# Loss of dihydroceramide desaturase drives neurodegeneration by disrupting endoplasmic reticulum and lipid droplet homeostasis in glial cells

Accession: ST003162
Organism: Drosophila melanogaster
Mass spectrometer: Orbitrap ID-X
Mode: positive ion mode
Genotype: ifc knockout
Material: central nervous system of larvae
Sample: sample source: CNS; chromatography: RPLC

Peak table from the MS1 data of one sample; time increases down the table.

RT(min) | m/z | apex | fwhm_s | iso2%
1.33 | 636.656 | 1.9e5 | 2 | -
1.33 | 558.640 | 1.9e5 | 2 | -
1.33 | 438.728 | 1.8e5 | 2 | -
1.33 | 322.858 | 1.8e5 | 3 | -
1.33 | 300.217 | 1.8e5 | 5 | -
1.33 | 626.627 | 1.7e5 | 2 | -
1.33 | 524.708 | 1.7e5 | 3 | -
1.33 | 420.743 | 1.6e5 | 3 | -
1.33 | 326.805 | 1.6e5 | 3 | -
1.33 | 574.703 | 1.5e5 | 2 | -
1.33 | 582.666 | 1.5e5 | 2 | -
1.33 | 640.625 | 1.4e5 | 2 | -
1.33 | 502.678 | 1.4e5 | 2 | -
1.33 | 526.704 | 1.3e5 | 2 | -
1.33 | 476.705 | 1.3e5 | 2 | -
1.33 | 551.007 | 1.2e5 | 3 | -
1.33 | 444.719 | 1.2e5 | 2 | -
1.33 | 650.654 | 1.2e5 | 2 | -
1.33 | 642.622 | 1.1e5 | 2 | -
1.33 | 694.615 | 1.0e5 | 2 | -
1.33 | 522.711 | 1.0e5 | 2 | -
1.33 | 602.654 | 8.8e4 | 2 | -
1.33 | 316.223 | 8.3e4 | 4 | -
1.33 | 394.793 | 3.5e5 | 3 | -
1.33 | 508.713 | 3.3e5 | 2 | -
1.33 | 334.837 | 3.3e5 | 3 | -
1.33 | 332.840 | 3.1e5 | 3 | -
1.33 | 264.852 | 3.1e5 | 3 | -
1.33 | 516.745 | 3.1e5 | 3 | -
1.33 | 576.700 | 3.1e5 | 3 | -
1.33 | 433.093 | 2.9e5 | 4 | -
1.33 | 644.688 | 2.9e5 | 3 | -
1.33 | 452.751 | 2.9e5 | 2 | -
1.33 | 588.726 | 2.8e5 | 3 | -
1.33 | 266.850 | 2.8e5 | 3 | -
1.33 | 408.790 | 2.5e5 | 3 | -
1.33 | 510.710 | 2.4e5 | 2 | -
1.33 | 652.719 | 2.4e5 | 3 | -
1.33 | 448.757 | 2.4e5 | 3 | -
1.33 | 578.697 | 2.3e5 | 3 | -
1.33 | 406.793 | 2.3e5 | 3 | -
1.33 | 646.685 | 2.2e5 | 2 | -
1.33 | 712.675 | 2.1e5 | 2 | -
1.33 | 488.731 | 2.1e5 | 3 | -
1.33 | 714.672 | 2.0e5 | 2 | -
1.33 | 362.785 | 1.9e5 | 3 | -
1.33 | 506.716 | 1.9e5 | 2 | -
1.33 | 634.659 | 1.7e5 | 2 | -
1.33 | 702.646 | 1.6e5 | 3 | -
1.33 | 534.736 | 1.6e5 | 2 | -
1.33 | 468.746 | 1.4e5 | 3 | -
1.33 | 642.691 | 1.4e5 | 2 | -
1.33 | 544.693 | 1.4e5 | 2 | -
1.33 | 770.634 | 1.3e5 | 2 | -
1.33 | 490.728 | 1.3e5 | 2 | -
1.33 | 418.746 | 1.3e5 | 2 | -
1.33 | 616.998 | 1.3e5 | 3 | -
1.33 | 660.682 | 1.3e5 | 2 | -
1.33 | 206.055 | 1.3e5 | 5 | -
1.33 | 548.687 | 1.3e5 | 2 | -
1.33 | 369.311 | 1.2e5 | 4 | -
1.33 | 299.960 | 1.2e5 | 5 | -
1.33 | 336.834 | 1.1e5 | 3 | -
1.33 | 580.694 | 1.1e5 | 2 | -
1.33 | 460.254 | 1.1e5 | 6 | -
1.33 | 268.847 | 1.0e5 | 2 | -
1.33 | 480.699 | 1.0e5 | 2 | -
1.33 | 762.602 | 1.0e5 | 2 | -
1.33 | 306.823 | 9.8e4 | 4 | -
1.33 | 724.511 | 9.6e4 | 3 | -
1.33 | 838.621 | 9.4e4 | 2 | -
1.33 | 207.972 | 9.3e4 | 5 | -
1.34 | 662.748 | 3.4e5 | 3 | -
1.34 | 722.704 | 3.3e5 | 2 | -
1.34 | 520.739 | 3.3e5 | 3 | -
1.34 | 290.876 | 3.1e5 | 3 | -
1.34 | 416.822 | 3.1e5 | 3 | -
1.34 | 530.767 | 3.1e5 | 3 | -
1.34 | 556.718 | 3.0e5 | 2 | -
1.34 | 404.821 | 3.0e5 | 3 | -
1.34 | 584.732 | 2.9e5 | 2 | -
1.34 | 466.749 | 2.9e5 | 3 | -
1.34 | 598.755 | 2.6e5 | 3 | -
1.34 | 554.721 | 2.6e5 | 2 | -
1.34 | 462.780 | 2.5e5 | 3 | -
1.34 | 476.778 | 2.4e5 | 3 | -
1.34 | 496.763 | 2.4e5 | 3 | -
1.34 | 498.760 | 2.4e5 | 3 | -
1.34 | 559.039 | 2.3e5 | 3 | -
1.34 | 472.809 | 2.3e5 | 3 | -
1.34 | 656.714 | 2.3e5 | 2 | -
1.34 | 370.817 | 2.3e5 | 3 | -
1.34 | 474.781 | 2.3e5 | 3 | -
1.34 | 274.881 | 2.2e5 | 4 | -
1.34 | 790.691 | 2.2e5 | 2 | -
1.34 | 666.742 | 2.1e5 | 3 | -
1.34 | 608.784 | 2.1e5 | 3 | -
1.34 | 280.092 | 2.0e5 | 2 | -
1.34 | 220.019 | 1.9e5 | 4 | -
1.34 | 440.801 | 1.8e5 | 3 | -
1.34 | 276.878 | 1.8e5 | 4 | -
1.34 | 720.707 | 1.8e5 | 2 | -
1.34 | 724.701 | 1.8e5 | 3 | -
1.34 | 486.734 | 1.8e5 | 2 | -
1.34 | 546.690 | 1.8e5 | 3 | -
1.34 | 792.689 | 1.7e5 | 2 | -
1.34 | 704.643 | 1.6e5 | 2 | -
1.34 | 780.662 | 1.6e5 | 2 | -
1.34 | 701.393 | 1.5e5 | 3 | -
1.34 | 632.738 | 1.5e5 | 2 | -
1.34 | 486.807 | 1.4e5 | 3 | -
1.34 | 542.768 | 1.4e5 | 3 | -
1.34 | 672.636 | 1.4e5 | 2 | -
1.34 | 788.694 | 1.4e5 | 2 | -
1.34 | 558.715 | 1.3e5 | 2 | -
1.34 | 782.659 | 1.3e5 | 2 | -
1.34 | 710.678 | 1.3e5 | 2 | -
1.34 | 627.026 | 1.3e5 | 3 | -
1.34 | 432.817 | 1.3e5 | 4 | -
1.34 | 624.706 | 1.3e5 | 3 | -
1.34 | 695.014 | 1.2e5 | 2 | -
1.34 | 848.650 | 1.2e5 | 2 | -
1.34 | 772.631 | 1.2e5 | 2 | -
1.34 | 802.717 | 1.2e5 | 2 | -
1.34 | 682.664 | 1.2e5 | 2 | -
1.34 | 652.651 | 1.2e5 | 2 | -
1.34 | 778.666 | 1.1e5 | 2 | -
1.34 | 622.709 | 1.1e5 | 2 | -
1.34 | 568.744 | 1.1e5 | 2 | -
1.34 | 286.881 | 1.1e5 | 8 | -
1.34 | 490.775 | 1.1e5 | 3 | -
1.34 | 684.985 | 9.9e4 | 3 | -
1.34 | 348.835 | 9.6e4 | 3 | -
1.34 | 926.666 | 9.3e4 | 2 | -
1.34 | 870.705 | 9.0e4 | 2 | -
1.34 | 668.714 | 8.0e4 | 3 | -
1.34 | 513.033 | 7.9e4 | 3 | -
1.34 | 591.050 | 7.7e4 | 3 | -
1.34 | 310.905 | 7.5e4 | 8 | -
1.34 | 684.803 | 3.5e5 | 3 | -
1.34 | 732.733 | 3.2e5 | 3 | -
1.34 | 564.750 | 3.1e5 | 3 | -
1.34 | 438.804 | 3.0e5 | 3 | -
1.34 | 314.855 | 2.8e5 | 3 | -
1.34 | 426.851 | 2.8e5 | 3 | -
1.34 | 730.736 | 2.7e5 | 2 | -
1.34 | 800.720 | 2.6e5 | 3 | -
1.34 | 657.367 | 2.6e5 | 4 | -
1.34 | 484.810 | 2.5e5 | 3 | -
1.34 | 808.752 | 2.3e5 | 3 | -
1.34 | 508.788 | 2.3e5 | 3 | -
1.34 | 338.194 | 2.2e5 | 4 | -
1.34 | 576.776 | 2.2e5 | 3 | -
1.34 | 540.796 | 2.0e5 | 3 | -
1.34 | 418.819 | 2.0e5 | 3 | -
1.34 | 428.775 | 1.9e5 | 3 | -
1.34 | 798.723 | 1.8e5 | 2 | -
1.34 | 634.735 | 1.6e5 | 3 | -
1.34 | 414.850 | 1.6e5 | 3 | -
1.34 | 570.318 | 1.5e5 | 4 | -
1.34 | 858.679 | 1.4e5 | 2 | -
1.34 | 569.068 | 1.4e5 | 4 | -
1.34 | 523.062 | 1.4e5 | 3 | -
1.34 | 644.763 | 1.4e5 | 3 | -
1.34 | 768.712 | 1.3e5 | 2 | -
1.34 | 936.695 | 1.3e5 | 2 | -
1.34 | 760.681 | 1.2e5 | 3 | -
1.34 | 482.836 | 1.2e5 | 6 | -
1.34 | 692.693 | 1.2e5 | 3 | -
1.34 | 700.725 | 1.2e5 | 2 | -
1.34 | 450.830 | 1.2e5 | 3 | -
1.34 | 550.825 | 1.1e5 | 3 | -
1.34 | 292.873 | 1.0e5 | 4 | -
1.34 | 690.696 | 1.0e5 | 2 | -
1.34 | 828.668 | 9.9e4 | 2 | -
1.34 | 850.647 | 9.4e4 | 2 | -
1.34 | 496.835 | 9.3e4 | 3 | -
1.34 | 382.842 | 9.2e4 | 3 | -
1.34 | 705.043 | 9.0e4 | 2 | -
1.34 | 670.712 | 8.9e4 | 2 | -
1.34 | 358.864 | 7.7e4 | 3 | -
1.34 | 346.863 | 7.5e4 | 2 | -
1.34 | 860.676 | 7.0e4 | 2 | -
1.34 | 758.684 | 6.6e4 | 2 | -
1.35 | 574.779 | 3.6e5 | 3 | -
1.35 | 584.808 | 3.5e5 | 3 | -
1.35 | 742.761 | 3.4e5 | 3 | -
1.35 | 506.791 | 3.3e5 | 3 | -
1.35 | 566.747 | 3.1e5 | 3 | -
1.35 | 810.749 | 2.7e5 | 2 | -
1.35 | 752.790 | 2.4e5 | 3 | -
1.35 | 380.845 | 2.3e5 | 4 | -
1.35 | 642.766 | 2.0e5 | 3 | -
1.35 | 876.739 | 2.0e5 | 2 | -
1.35 | 284.910 | 1.8e5 | 3 | -
1.35 | 868.707 | 1.8e5 | 2 | -
1.35 | 878.736 | 1.6e5 | 2 | -
1.35 | 676.771 | 1.6e5 | 2 | -
1.35 | 734.730 | 1.5e5 | 2 | -
1.35 | 866.711 | 1.5e5 | 3 | -
1.35 | 372.814 | 1.5e5 | 3 | -
1.35 | 944.727 | 1.4e5 | 2 | -
1.35 | 946.724 | 1.4e5 | 2 | -
1.35 | 500.804 | 1.3e5 | 3 | -
1.35 | 770.709 | 1.2e5 | 2 | -
1.35 | 637.055 | 1.2e5 | 2 | -
1.35 | 954.755 | 1.2e5 | 2 | -
1.35 | 562.826 | 1.1e5 | 2 | -
1.35 | 744.759 | 1.1e5 | 2 | -
1.35 | 720.782 | 1.1e5 | 2 | -
1.35 | 586.805 | 1.1e5 | 3 | -
1.35 | 934.698 | 1.0e5 | 2 | -
1.35 | 846.728 | 1.0e5 | 2 | -
1.35 | 712.751 | 1.0e5 | 2 | -
1.35 | 763.001 | 9.7e4 | 2 | -
1.35 | 332.887 | 9.3e4 | 7 | -
1.35 | 702.722 | 9.0e4 | 2 | -
1.35 | 916.637 | 8.5e4 | 2 | -
1.35 | 1014.712 | 7.9e4 | 2 | -
1.35 | 429.171 | 7.4e4 | 2 | -
1.35 | 836.700 | 6.8e4 | 2 | -
1.36 | 300.905 | 3.5e5 | 4 | -
1.36 | 702.863 | 3.5e5 | 3 | -
1.36 | 458.862 | 3.3e5 | 3 | -
1.36 | 294.939 | 3.0e5 | 3 | -
1.36 | 526.849 | 3.0e5 | 3 | -
1.36 | 390.874 | 2.7e5 | 4 | -
1.36 | 818.781 | 2.7e5 | 3 | -
1.36 | 494.838 | 2.4e5 | 3 | -
1.36 | 652.795 | 2.1e5 | 2 | -
1.36 | 694.832 | 2.1e5 | 2 | -
1.36 | 820.778 | 2.1e5 | 2 | -
1.36 | 436.880 | 2.0e5 | 3 | -
1.36 | 886.768 | 2.0e5 | 3 | -
1.36 | 770.851 | 1.8e5 | 2 | -
1.36 | 407.189 | 1.8e5 | 4 | -
1.36 | 778.741 | 1.5e5 | 2 | -
1.36 | 552.797 | 1.5e5 | 3 | -
1.36 | 451.215 | 1.4e5 | 4 | -
1.36 | 518.817 | 1.4e5 | 3 | -
1.36 | 762.820 | 1.4e5 | 2 | -
1.36 | 269.994 | 1.2e5 | 2 | -
1.36 | 374.858 | 1.2e5 | 4 | -
1.36 | 341.118 | 1.1e5 | 3 | -
1.36 | 385.144 | 1.1e5 | 3 | -
1.36 | 696.438 | 1.1e5 | 4 | -
1.36 | 888.765 | 1.0e5 | 2 | -
1.36 | 296.009 | 1.0e5 | 3 | -
1.36 | 964.784 | 1.0e5 | 2 | -
1.36 | 309.989 | 9.7e4 | 3 | -
1.36 | 838.697 | 9.1e4 | 2 | -
1.36 | 428.848 | 9.0e4 | 3 | -
1.36 | 226.045 | 8.6e4 | 4 | -
1.36 | 956.752 | 8.4e4 | 2 | -
1.36 | 618.813 | 8.1e4 | 2 | -
1.36 | 281.994 | 7.9e4 | 2 | -
1.36 | 780.738 | 7.7e4 | 3 | -
1.36 | 830.807 | 6.9e4 | 2 | -
1.36 | 363.163 | 2.5e5 | 3 | -
1.36 | 828.809 | 2.5e5 | 3 | -
1.36 | 594.836 | 2.2e5 | 3 | -
1.36 | 355.058 | 1.5e5 | 3 | -
1.36 | 662.824 | 1.5e5 | 3 | -
1.36 | 504.867 | 1.4e5 | 3 | -
1.36 | 896.796 | 1.4e5 | 2 | -
1.36 | 730.811 | 9.9e4 | 2 | -
1.36 | 658.370 | 9.5e4 | 3 | -
1.36 | 214.990 | 9.0e4 | 3 | -
1.36 | 442.846 | 8.8e4 | 3 | -
1.36 | 495.241 | 8.1e4 | 3 | -
1.36 | 630.792 | 6.4e4 | 2 | -
1.36 | 856.758 | 6.4e4 | 2 | -
1.36 | 358.207 | 5.6e4 | 4 | -
1.37 | 608.385 | 3.0e5 | 6 | -
1.37 | 652.411 | 1.7e5 | 6 | -
1.37 | 231.084 | 1.3e5 | 5 | -
1.37 | 336.015 | 1.1e5 | 3 | -
1.37 | 572.834 | 1.1e5 | 2 | -
1.37 | 249.061 | 9.0e4 | 4 | -
1.37 | 402.233 | 8.6e4 | 4 | -
1.37 | 368.871 | 8.5e4 | 3 | -
1.37 | 562.805 | 7.5e4 | 3 | -
1.37 | 708.808 | 6.3e4 | 2 | -
1.37 | 312.041 | 5.4e4 | 2 | -
1.38 | 210.050 | 1.9e5 | 3 | -
1.38 | 514.875 | 1.1e5 | 3 | -
1.38 | 586.378 | 9.1e4 | 3 | -
1.38 | 582.863 | 7.3e4 | 3 | -
1.38 | 438.856 | 6.6e4 | 2 | -
1.38 | 629.401 | 6.6e4 | 3 | -
1.38 | 632.790 | 5.6e4 | 3 | -
1.38 | 230.964 | 5.2e4 | 3 | -
1.38 | 245.100 | 4.7e4 | 5 | -
1.38 | 261.121 | 4.5e4 | 3 | -
1.38 | 532.794 | 4.3e4 | 2 | -
1.38 | 242.925 | 3.4e5 | 4 | -
1.38 | 232.897 | 2.2e5 | 3 | -
1.38 | 446.888 | 1.6e5 | 3 | -
1.38 | 301.126 | 1.6e5 | 5 | -
1.38 | 436.859 | 1.5e5 | 4 | -
1.38 | 504.846 | 1.2e5 | 3 | -
1.38 | 378.900 | 1.2e5 | 3 | -
1.38 | 257.100 | 1.2e5 | 4 | -
1.38 | 234.894 | 7.4e4 | 3 | -
1.38 | 328.832 | 6.9e4 | 4 | -
1.38 | 345.152 | 6.4e4 | 3 | -
1.38 | 202.886 | 5.6e4 | 4 | -
1.39 | 248.222 | 2.8e5 | 5 | -
1.39 | 247.115 | 1.0e5 | 4 | -
1.39 | 244.191 | 8.9e4 | 3 | -
1.39 | 262.138 | 8.6e4 | 4 | -
1.39 | 274.201 | 7.0e4 | 3 | -
1.39 | 203.008 | 5.0e4 | 2 | -
1.39 | 250.692 | 5.0e4 | 3 | -
1.40 | 270.978 | 1.8e5 | 3 | -
1.40 | 291.141 | 1.3e5 | 4 | -
1.40 | 335.168 | 1.2e5 | 4 | -
1.40 | 415.254 | 9.5e4 | 4 | -
1.40 | 216.123 | 7.6e4 | 3 | -
1.40 | 335.110 | 6.2e4 | 4 | -
1.40 | 450.019 | 6.1e4 | 5 | -
1.40 | 270.873 | 5.9e4 | 4 | -
1.40 | 379.194 | 5.7e4 | 3 | -
1.40 | 474.940 | 4.7e4 | 2 | -
1.40 | 300.863 | 4.6e4 | 3 | -
1.40 | 253.128 | 4.4e4 | 4 | -
1.40 | 327.201 | 3.0e5 | 5 | -
1.40 | 585.288 | 2.8e5 | 6 | -
1.40 | 287.127 | 2.0e5 | 3 | -
1.40 | 371.228 | 1.7e5 | 5 | -
1.40 | 629.315 | 1.7e5 | 8 | -
1.40 | 673.341 | 8.9e4 | 7 | -
1.40 | 384.858 | 6.8e4 | 6 | -
1.40 | 280.873 | 6.7e4 | 9 | -
1.40 | 229.105 | 6.6e4 | 4 | -
1.40 | 243.101 | 5.1e4 | 2 | -
1.40 | 238.863 | 5.1e4 | 3 | -
1.40 | 382.866 | 4.9e4 | 3 | -
1.40 | 360.219 | 4.3e4 | 3 | -
1.41 | 260.115 | 1.4e5 | 2 | -
1.41 | 291.084 | 7.7e4 | 5 | -
1.41 | 216.015 | 6.7e4 | 6 | -
1.41 | 351.142 | 6.6e4 | 6 | -
1.41 | 393.190 | 5.7e4 | 2 | -
1.41 | 286.131 | 4.9e4 | 2 | -
1.41 | 395.168 | 4.8e4 | 6 | -
1.41 | 256.175 | 9.4e4 | 5 | -
1.41 | 307.115 | 5.3e4 | 5 | -
1.45 | 428.037 | 1.1e5 | 43 | -
1.46 | 768.537 | 2.4e5 | 4 | -
1.46 | 236.909 | 8.4e4 | 15 | -
1.46 | 258.891 | 6.6e4 | 14 | -
1.47 | 637.346 | 5.3e4 | 3 | -
1.48 | 275.147 | 2.3e5 | 8 | -
1.48 | 255.085 | 1.8e5 | 15 | -
1.48 | 275.089 | 6.0e4 | 7 | -
1.48 | 319.173 | 4.4e4 | 9 | -
1.48 | 467.348 | 8.7e4 | 4 | -
1.49 | 533.359 | 2.6e5 | 4 | -
1.49 | 513.390 | 2.4e5 | 4 | -
1.49 | 566.344 | 9.1e4 | 6 | -
1.50 | 303.120 | 1.5e5 | 7 | -
1.50 | 463.801 | 1.0e5 | 6 | -
1.50 | 314.233 | 7.4e4 | 7 | -
1.50 | 282.191 | 5.7e4 | 8 | -
1.50 | 336.568 | 5.7e4 | 5 | -
1.50 | 693.301 | 5.2e4 | 8 | -
1.50 | 257.199 | 4.8e4 | 5 | -
1.50 | 379.173 | 4.3e4 | 7 | -
1.50 | 291.120 | 2.2e5 | 7 | -
1.50 | 349.162 | 1.8e5 | 5 | -
1.50 | 245.136 | 1.7e5 | 7 | -
1.50 | 356.270 | 1.1e5 | 7 | -
1.50 | 247.094 | 1.1e5 | 6 | -
1.50 | 319.115 | 9.1e4 | 7 | -
1.50 | 369.767 | 9.0e4 | 5 | -
1.50 | 244.227 | 8.3e4 | 11 | -
1.50 | 335.147 | 7.2e4 | 7 | -
1.50 | 333.188 | 7.1e4 | 6 | -
1.50 | 793.543 | 6.4e4 | 5 | -
1.50 | 1053.721 | 6.2e4 | 7 | -
1.50 | 605.249 | 6.1e4 | 6 | -
1.51 | 351.243 | 3.6e5 | 7 | -
1.51 | 300.701 | 2.6e5 | 6 | -
1.51 | 328.233 | 1.7e5 | 11 | -
1.51 | 278.186 | 1.7e5 | 6 | -
1.51 | 523.267 | 1.5e5 | 6 | 21
1.51 | 303.141 | 9.9e4 | 10 | -
1.51 | 499.401 | 9.7e4 | 6 | -
1.51 | 743.433 | 9.6e4 | 5 | -
1.51 | 209.138 | 9.0e4 | 6 | -
1.51 | 259.115 | 8.9e4 | 10 | -
1.51 | 649.275 | 6.5e4 | 7 | -
1.51 | 272.258 | 4.7e4 | 6 | -
1.51 | 333.131 | 4.5e4 | 5 | -
1.51 | 298.186 | 4.4e4 | 8 | -
1.52 | 567.293 | 2.7e5 | 6 | -
1.52 | 611.319 | 2.4e5 | 6 | 11
1.52 | 504.348 | 2.1e5 | 7 | -
1.52 | 235.098 | 2.0e5 | 7 | -
